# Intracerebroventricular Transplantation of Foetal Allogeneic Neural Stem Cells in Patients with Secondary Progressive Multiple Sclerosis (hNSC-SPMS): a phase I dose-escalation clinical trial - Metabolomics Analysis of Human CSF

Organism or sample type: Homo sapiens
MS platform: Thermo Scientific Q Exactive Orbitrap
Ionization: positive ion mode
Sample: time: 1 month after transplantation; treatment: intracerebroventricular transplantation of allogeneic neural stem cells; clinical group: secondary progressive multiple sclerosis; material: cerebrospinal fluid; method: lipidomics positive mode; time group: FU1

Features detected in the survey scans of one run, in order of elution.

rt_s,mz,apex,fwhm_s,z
120,471.0598,1.7e5,5,-
120,475.1856,1.4e5,6,-
120,444.3799,1.3e5,6,-
120,531.2749,1.0e5,6,-
120,173.1285,9.2e4,110,-
120,383.0445,7.3e4,10,-
120,168.1020,7.2e4,173,-
121,595.1370,1.7e5,7,-
121,521.1171,1.3e5,7,-
121,694.1367,1.2e5,5,-
121,412.0932,6.9e4,15,-
122,172.1331,1.1e5,197,-
122,496.4201,7.7e4,7,-
122,183.0611,7.5e4,11,-
122,485.2726,7.4e4,9,-
122,265.1675,7.2e4,10,-
123,285.2978,9.0e4,11,-
125,563.0901,1.5e5,11,-
125,225.1594,6.4e4,16,-
126,387.3098,2.6e5,6,-
126,149.0230,1.8e5,17,-
126,542.1022,8.8e4,10,-
126,452.3943,8.3e4,6,-
126,377.1956,7.0e4,10,-
127,674.4614,2.0e5,5,-
127,724.4081,1.9e5,7,-
127,371.3027,1.6e5,13,-
127,341.3052,7.5e4,6,-
128,819.2352,1.4e5,7,-
128,553.8172,1.4e5,10,-
128,597.1151,1.3e5,9,-
128,336.3259,9.7e4,10,-
128,297.2782,6.7e4,6,-
128,148.0642,4.4e4,7,-
130,478.3881,1.6e5,12,-
130,612.2167,1.5e5,10,-
130,268.9957,1.5e5,6,-
130,619.1401,1.5e5,9,-
130,286.9888,1.5e5,6,-
130,594.0678,1.3e5,5,-
130,593.0681,1.2e5,7,-
130,610.2383,1.2e5,13,-
130,613.2189,1.1e5,6,-
130,325.0216,9.9e4,26,-
130,269.9775,9.4e4,13,-
130,371.8488,9.4e4,7,-
130,248.0525,9.0e4,10,-
130,268.0891,6.8e4,7,-
130,301.0658,6.0e4,12,-
131,581.1145,2.5e5,14,1
131,554.5324,1.9e5,10,-
131,563.1653,1.8e5,6,-
131,653.0899,1.3e5,10,-
131,339.0388,1.2e5,7,-
131,133.0131,8.8e4,6,-
131,341.0050,7.9e4,15,-
131,408.1168,7.5e4,44,-
131,221.0844,6.3e4,12,-
131,290.0578,5.8e4,9,-
131,167.0482,5.7e4,16,-
131,343.0500,4.8e4,9,-
132,371.3153,3.0e5,10,-
132,655.1941,3.0e5,5,1
132,613.1448,2.8e5,4,-
132,475.0025,2.6e5,5,-
132,563.0749,2.4e5,6,-
132,507.0652,1.7e5,7,-
132,419.1221,8.6e4,10,-
132,210.1203,5.8e4,12,-
133,572.1491,1.2e5,5,-
133,345.0673,5.9e4,16,-
133,158.1173,3.7e4,9,-
134,730.2446,2.6e5,5,-
134,686.1862,1.7e5,4,-
134,644.1882,1.6e5,6,-
136,711.1448,9.1e4,11,-
137,238.0780,2.7e5,5,-
137,239.0760,2.6e5,5,-
137,498.1675,2.6e5,5,-
137,228.1957,2.2e5,10,-
137,181.0709,2.0e5,6,-
137,374.0800,1.9e5,9,-
137,515.1029,1.8e5,6,-
137,545.0802,1.7e5,6,1
137,163.0603,1.4e5,6,-
137,526.0951,1.4e5,7,-
137,709.1470,1.4e5,10,-
137,444.3796,1.3e5,11,-
137,297.1366,1.1e5,5,-
137,311.0977,1.0e5,6,-
137,521.1171,9.6e4,12,-
137,226.1798,7.2e4,16,-
137,489.0557,6.0e4,16,-
138,361.1012,5.2e4,9,-
139,606.1797,2.4e5,7,-
139,947.2350,2.2e5,5,1
139,491.1253,2.1e5,7,1
139,567.1180,1.9e5,7,-
139,433.0471,1.7e5,7,-
139,1008.2433,1.3e5,5,-
